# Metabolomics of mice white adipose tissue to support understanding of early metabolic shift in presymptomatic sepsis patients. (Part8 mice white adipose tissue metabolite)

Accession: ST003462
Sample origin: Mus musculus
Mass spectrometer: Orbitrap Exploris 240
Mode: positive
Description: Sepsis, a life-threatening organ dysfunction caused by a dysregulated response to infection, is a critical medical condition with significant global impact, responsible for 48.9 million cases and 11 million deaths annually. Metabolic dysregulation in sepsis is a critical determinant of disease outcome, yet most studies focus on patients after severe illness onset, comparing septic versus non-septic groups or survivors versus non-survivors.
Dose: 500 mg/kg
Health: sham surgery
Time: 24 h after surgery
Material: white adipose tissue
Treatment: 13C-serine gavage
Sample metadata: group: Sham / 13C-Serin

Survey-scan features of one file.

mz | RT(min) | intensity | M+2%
622.365 | 6.78 | 4.3e5 | -
362.208 | 6.78 | 3.8e5 | -
233.102 | 6.78 | 3.7e5 | -
435.271 | 6.78 | 3.4e5 | -
707.979 | 6.78 | 3.1e5 | -
117.091 | 6.78 | 2.7e5 | -
685.946 | 6.78 | 2.4e5 | -
731.643 | 6.78 | 2.1e5 | -
783.653 | 6.78 | 1.8e5 | -
758.416 | 6.78 | 1.8e5 | -
551.320 | 6.78 | 1.4e5 | -
123.055 | 6.78 | 1.1e5 | -
572.814 | 6.79 | 1.1e6 | -
689.663 | 6.79 | 8.2e5 | -
689.913 | 6.79 | 7.8e5 | -
311.686 | 6.79 | 5.9e5 | -
346.324 | 6.79 | 3.6e5 | -
215.125 | 6.79 | 3.3e5 | -
685.917 | 6.79 | 2.8e5 | -
756.733 | 6.79 | 2.7e5 | -
690.414 | 6.79 | 2.5e5 | -
663.899 | 6.79 | 2.4e5 | -
756.597 | 6.79 | 2.1e5 | -
423.258 | 6.81 | 1.3e6 | -
489.766 | 6.81 | 7.2e5 | -
690.163 | 6.81 | 2.7e5 | -
84.960 | 6.81 | 2.1e5 | -
116.071 | 6.81 | 1.4e5 | -
277.158 | 6.82 | 1.1e6 | -
318.181 | 6.82 | 8.7e5 | -
352.221 | 6.82 | 8.4e5 | -
199.144 | 6.82 | 3.6e5 | -
101.060 | 6.82 | 2.9e5 | -
127.075 | 6.82 | 2.1e5 | -
199.097 | 6.82 | 2.0e5 | -
311.207 | 6.82 | 2.0e5 | -
803.446 | 6.82 | 1.6e5 | -
328.233 | 6.82 | 1.5e5 | -
203.139 | 6.82 | 1.5e5 | -
139.075 | 6.82 | 1.3e5 | -
84.044 | 6.82 | 1.1e5 | -
423.230 | 6.83 | 6.9e5 | -
143.070 | 6.83 | 6.4e5 | -
501.304 | 6.83 | 3.4e5 | -
111.044 | 6.83 | 2.2e5 | -
696.796 | 6.84 | 1.1e6 | -
338.205 | 6.84 | 1.0e6 | -
188.128 | 6.84 | 8.3e5 | -
719.398 | 6.84 | 7.9e5 | -
696.996 | 6.84 | 7.6e5 | -
719.147 | 6.84 | 7.5e5 | -
333.699 | 6.84 | 6.7e5 | -
696.395 | 6.84 | 6.7e5 | -
580.664 | 6.84 | 5.6e5 | -
342.212 | 6.84 | 4.9e5 | -
697.198 | 6.84 | 4.7e5 | -
870.743 | 6.84 | 4.6e5 | -
304.696 | 6.84 | 4.5e5 | -
296.183 | 6.84 | 3.4e5 | -
152.107 | 6.84 | 3.3e5 | -
433.246 | 6.84 | 3.3e5 | -
958.526 | 6.84 | 2.6e5 | -
202.144 | 6.84 | 2.4e5 | -
803.588 | 6.84 | 2.0e5 | -
371.215 | 6.84 | 1.9e5 | -
758.920 | 6.84 | 1.8e5 | -
417.271 | 6.84 | 1.6e5 | -
85.065 | 6.84 | 1.4e5 | -
264.873 | 6.84 | 1.2e5 | -
301.152 | 6.85 | 1.2e6 | -
696.596 | 6.85 | 1.1e6 | -
714.902 | 6.85 | 9.4e5 | -
387.261 | 6.85 | 8.3e5 | -
95.085 | 6.85 | 6.2e5 | -
870.493 | 6.85 | 6.1e5 | -
718.896 | 6.85 | 5.3e5 | -
604.010 | 6.85 | 4.6e5 | -
572.341 | 6.85 | 4.3e5 | -
141.091 | 6.85 | 4.0e5 | -
284.207 | 6.85 | 3.7e5 | -
153.091 | 6.85 | 3.6e5 | -
409.242 | 6.85 | 3.6e5 | -
232.154 | 6.85 | 3.4e5 | -
125.096 | 6.85 | 3.1e5 | -
123.080 | 6.85 | 2.7e5 | -
870.242 | 6.85 | 2.4e5 | -
211.133 | 6.85 | 2.4e5 | -
522.307 | 6.85 | 2.3e5 | -
673.790 | 6.85 | 2.0e5 | -
135.080 | 6.85 | 1.9e5 | -
119.959 | 6.85 | 1.2e5 | -
154.123 | 6.85 | 1.2e5 | -
500.356 | 6.86 | 9.3e5 | -
302.207 | 6.86 | 3.4e5 | -
74.060 | 6.86 | 1.7e5 | -
155.107 | 6.87 | 1.2e6 | -
342.239 | 6.87 | 7.2e5 | -
194.115 | 6.87 | 7.0e5 | -
173.117 | 6.87 | 6.2e5 | -
372.189 | 6.87 | 4.0e5 | -
668.365 | 6.87 | 1.9e5 | -
272.131 | 6.87 | 1.7e5 | -
187.133 | 6.87 | 1.6e5 | -
164.984 | 6.87 | 1.3e5 | -
710.619 | 6.87 | 1.3e5 | -
314.850 | 6.87 | 1.2e5 | -
81.070 | 6.87 | 1.0e5 | -
763.082 | 6.88 | 1.2e6 | -
364.225 | 6.88 | 7.1e5 | -
109.101 | 6.88 | 4.6e5 | -
100.076 | 6.88 | 1.3e5 | -
660.188 | 6.90 | 8.0e5 | -
713.130 | 6.90 | 7.5e5 | -
680.881 | 6.90 | 5.8e5 | -
571.319 | 6.90 | 5.4e5 | -
702.619 | 6.90 | 4.7e5 | -
373.245 | 6.90 | 4.4e5 | -
726.141 | 6.92 | 1.2e6 | -
660.158 | 6.92 | 9.6e5 | -
726.105 | 6.92 | 9.6e5 | -
668.528 | 6.92 | 9.4e5 | -
712.928 | 6.92 | 8.3e5 | -
737.547 | 6.92 | 7.9e5 | -
660.248 | 6.92 | 7.8e5 | -
806.673 | 6.92 | 7.4e5 | -
689.999 | 6.92 | 5.3e5 | -
660.066 | 6.92 | 4.5e5 | -
708.716 | 6.92 | 4.0e5 | -
267.168 | 6.93 | 1.1e6 | -
702.814 | 6.93 | 1.1e6 | -
690.160 | 6.93 | 1.1e6 | -
680.662 | 6.93 | 1.1e6 | -
751.074 | 6.93 | 8.6e5 | -
751.113 | 6.93 | 8.4e5 | -
712.963 | 6.93 | 8.0e5 | -
146.118 | 6.93 | 7.9e5 | -
737.653 | 6.93 | 7.7e5 | -
648.239 | 6.93 | 7.3e5 | -
548.649 | 6.93 | 6.9e5 | -
690.125 | 6.93 | 6.8e5 | -
792.099 | 6.93 | 6.3e5 | -
680.692 | 6.93 | 6.2e5 | -
689.965 | 6.93 | 6.2e5 | -
763.889 | 6.93 | 5.6e5 | -
724.602 | 6.93 | 5.4e5 | -
702.714 | 6.93 | 5.3e5 | -
712.998 | 6.93 | 5.2e5 | -
712.395 | 6.93 | 3.2e5 | -
318.181 | 6.94 | 1.2e6 | -
713.028 | 6.94 | 8.5e5 | -
350.207 | 6.94 | 8.3e5 | -
777.862 | 6.94 | 6.8e5 | -
763.819 | 6.94 | 5.3e5 | -
702.784 | 6.94 | 4.6e5 | -
203.086 | 6.94 | 3.3e5 | -
276.181 | 6.95 | 1.1e6 | -
767.388 | 6.95 | 9.6e5 | -
498.804 | 6.95 | 9.5e5 | -
572.330 | 6.95 | 8.3e5 | -
713.429 | 6.95 | 5.4e5 | -
688.109 | 6.95 | 5.1e5 | -
738.896 | 6.95 | 4.5e5 | -
435.260 | 6.96 | 1.0e6 | -
379.249 | 6.96 | 6.8e5 | -
688.037 | 6.96 | 5.0e5 | -
279.170 | 6.97 | 9.2e5 | -
665.104 | 6.97 | 7.4e5 | -
719.427 | 6.97 | 3.7e5 | -
231.135 | 6.98 | 9.4e5 | -
430.265 | 6.98 | 7.1e5 | -
712.648 | 6.98 | 6.1e5 | -
688.073 | 6.98 | 5.2e5 | -
610.939 | 6.98 | 3.8e5 | -
738.965 | 6.98 | 3.0e5 | -
827.183 | 6.99 | 9.7e5 | -
401.262 | 6.99 | 8.7e5 | -
734.413 | 6.99 | 5.7e5 | -
763.927 | 6.99 | 5.3e5 | -
763.672 | 6.99 | 4.8e5 | -
679.120 | 6.99 | 4.5e5 | -
709.090 | 6.99 | 4.4e5 | -
826.685 | 7.00 | 1.0e6 | -
901.928 | 7.00 | 9.9e5 | -
902.019 | 7.00 | 9.5e5 | -
901.837 | 7.00 | 8.0e5 | -
902.109 | 7.00 | 7.3e5 | -
763.097 | 7.00 | 7.1e5 | -
902.201 | 7.00 | 6.8e5 | -
901.746 | 7.00 | 5.8e5 | -
826.602 | 7.00 | 5.4e5 | -
708.874 | 7.00 | 5.4e5 | -
366.237 | 7.00 | 4.9e5 | -
902.291 | 7.00 | 4.9e5 | -
708.804 | 7.00 | 4.8e5 | -
708.946 | 7.00 | 4.7e5 | -
827.266 | 7.00 | 4.4e5 | -
767.314 | 7.00 | 4.1e5 | -
219.123 | 7.02 | 1.1e6 | -
589.324 | 7.02 | 9.6e5 | -
423.275 | 7.02 | 9.0e5 | -
